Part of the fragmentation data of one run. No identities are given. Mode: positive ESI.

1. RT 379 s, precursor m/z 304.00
TOP (>70%): 91.055. HIGH (30-70%): 57.069. MID (10-30%): 71.087.

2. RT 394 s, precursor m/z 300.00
TOP (>70%): 100.114 121.099. HIGH (30-70%): 95.087 120.037 121.131 137.134 298.128. MID (10-30%): 83.021 250.197.

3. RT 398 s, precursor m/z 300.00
TOP (>70%): 135.042. HIGH (30-70%): 110.101. MID (10-30%): 85.065 133.083 147.065 152.050 201.160 272.952. LOW (<10%): 104.096 135.099 225.009 236.907.

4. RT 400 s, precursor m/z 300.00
TOP (>70%): 69.072 95.084. HIGH (30-70%): 89.058. MID (10-30%): 157.086 193.200. LOW (<10%): 100.930.

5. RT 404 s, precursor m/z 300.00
TOP (>70%): 69.073 257.026. HIGH (30-70%): 95.090 161.090. MID (10-30%): 87.894 124.052 157.104 163.083. LOW (<10%): 138.028.

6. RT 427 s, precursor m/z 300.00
TOP (>70%): 71.085 123.117. HIGH (30-70%): 62.059 69.073 71.053 88.025 102.027 162.094 212.192. MID (10-30%): 96.076 161.094 262.047 270.216 297.156. LOW (<10%): 270.259.

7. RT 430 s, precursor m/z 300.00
TOP (>70%): 71.081 114.089 175.096 279.226. HIGH (30-70%): 95.084 136.031 149.129 155.110. MID (10-30%): 58.074 114.139 135.119 161.105 209.163 254.158. LOW (<10%): 175.184.

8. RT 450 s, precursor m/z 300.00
TOP (>70%): 95.083. HIGH (30-70%): 114.126 123.081. MID (10-30%): 77.039 83.023 100.112 110.109 161.095 179.174. LOW (<10%): 77.067 100.133 105.072.

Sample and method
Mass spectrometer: 6520 Quadrupole Time-of-Flight LC/MS
Preparation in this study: Frog skins extracted in MeOH, dried, reconstituted in acidified MeOH/H2O (80:20), ultrasonicated, centrifuged. Agilent Zorbax SB-CN column, 30 or 20 min gradient, ACN/water with formic acid and ammonium formate, ESI positive Q-TOF 6520, m/z 20-400.
Run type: standard
Material: tetrodotoxin standard
Title: Colostethus imbricolus - SBCN column
Accession: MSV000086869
